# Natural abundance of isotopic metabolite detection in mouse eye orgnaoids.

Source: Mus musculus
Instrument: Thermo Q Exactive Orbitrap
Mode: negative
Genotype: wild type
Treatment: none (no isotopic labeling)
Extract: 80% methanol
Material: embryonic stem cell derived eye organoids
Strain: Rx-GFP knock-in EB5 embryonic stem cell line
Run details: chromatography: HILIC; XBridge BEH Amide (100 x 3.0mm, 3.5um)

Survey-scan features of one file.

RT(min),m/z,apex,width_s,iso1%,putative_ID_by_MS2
2.05,141.0170,3.3e7,7,-,
2.05,90.0283,2.6e6,8,-,
2.23,89.0248,9.2e7,7,3,
2.23,92.0350,1.2e7,9,-,
2.26,88.0409,2.9e6,10,9,
2.26,105.0380,2.2e6,10,-,
2.29,89.0248,8.3e7,15,0,
2.29,92.0350,1.1e7,7,-,
2.29,65.0144,2.6e6,7,3,
2.29,60.0170,1.9e6,9,-,
2.35,92.0351,9.5e6,7,-,
2.35,60.0171,1.8e6,7,-,
2.35,61.0179,1.4e6,92,3,
2.38,65.0144,2.7e6,19,-,
2.49,201.0255,3.3e6,54,-,
2.57,90.0283,2.7e6,12,-,
2.57,60.0170,1.8e6,8,-,
2.60,88.0409,3.2e6,30,3,
2.60,65.0144,2.1e6,75,-,
2.60,105.0380,1.8e6,19,-,
2.69,473.2826,2.6e6,12,31,C28H42O4P-
2.71,89.0248,7.2e7,12,4,
2.71,60.0170,1.9e6,10,-,
2.74,105.0381,1.7e6,45,-,
2.77,265.1477,1.7e6,10,10,
2.77,339.2001,1.6e6,10,20,
2.80,311.1686,5.3e6,8,16,C17H27O3S-
2.80,325.1843,3.8e6,10,18,
2.83,89.0249,6.2e7,8,-,
2.83,297.1529,2.2e6,10,15,
2.88,187.0070,6.4e6,13,7,
2.91,321.1742,1.3e7,10,15,C15H29O5S-
2.94,112.0516,5.6e6,94,-,C4H6N3O-
3.05,233.1546,1.9e7,10,16,
3.05,88.0409,3.0e6,8,-,
3.05,60.0170,2.3e6,22,-,
3.05,215.1288,1.2e6,10,11,
3.08,239.1288,5.3e6,8,14,
3.08,434.2663,2.5e6,8,26,
3.08,311.2955,2.2e6,10,22,
3.08,374.2451,1.6e6,8,22,
3.11,283.2641,7.6e7,8,20,
3.11,281.2485,3.2e7,8,19,
3.11,211.1340,2.1e7,8,13,C12H19O3-
3.11,130.0873,1.5e7,91,6,
3.11,239.0596,4.4e6,8,-,
3.11,60.0171,2.0e6,15,-,
3.11,303.2328,1.6e6,8,22,
3.11,488.2375,1.3e6,7,25,
3.13,255.2328,1.5e8,8,17,
3.13,279.2329,8.2e6,7,17,
3.13,68.9957,7.9e6,10,1,
3.13,232.1706,3.5e6,8,17,
3.13,277.2172,3.0e6,8,20,
3.13,269.2484,2.6e6,8,20,
3.13,267.2328,1.7e6,8,18,
3.13,134.0472,1.4e6,92,6,C5H4N5-
3.13,194.9886,1.3e6,16,-,
3.13,337.2361,1.1e6,10,19,
3.13,171.1027,1.1e6,8,-,
3.16,248.9603,9.4e6,13,4,
3.16,253.2173,7.1e6,8,16,C16H29O2-
3.16,241.2172,5.1e6,10,15,
3.16,473.2181,1.9e6,8,34,
3.16,226.9784,1.6e6,18,-,
3.16,152.9781,1.6e6,13,-,
3.19,112.9855,1.0e8,22,2,
3.19,126.9050,3.7e7,33,-,
3.19,92.0350,7.7e6,8,-,
3.19,68.9957,7.5e6,10,1,
3.19,264.9341,1.9e6,13,5,
3.19,160.9567,1.8e6,12,6,
3.19,513.0904,1.7e6,8,19,
3.19,371.0597,1.3e6,10,19,
3.19,384.9353,1.1e6,13,-,
3.19,239.2015,1.1e6,13,19,
3.22,227.2016,9.5e6,8,14,
3.22,445.1867,9.1e6,8,24,
3.22,277.1444,1.9e6,8,16,
3.24,305.1792,2.1e7,8,15,
3.24,213.1860,1.8e6,10,12,
3.24,225.1859,1.3e6,8,18,
3.24,297.2434,1.1e6,12,17,
3.27,199.1703,7.8e6,10,11,
3.27,136.9913,4.1e6,8,1,
3.27,377.2005,2.3e6,8,20,
3.27,155.0714,1.2e6,12,7,
3.30,346.2600,1.5e6,8,16,
3.33,269.2120,1.1e6,8,17,
3.35,92.0350,7.9e6,8,-,
3.35,144.0455,4.2e6,8,7,
3.35,90.0283,2.2e6,26,-,
3.35,135.0451,1.3e6,15,9,
3.35,185.1547,1.2e6,12,10,
3.38,89.0249,6.6e7,15,3,
3.38,121.0294,4.2e6,12,7,
3.38,380.7141,1.6e6,27,-,
3.38,286.1845,1.1e6,7,20,
3.38,269.1392,1.1e6,8,14,
3.41,88.0409,3.1e6,37,-,
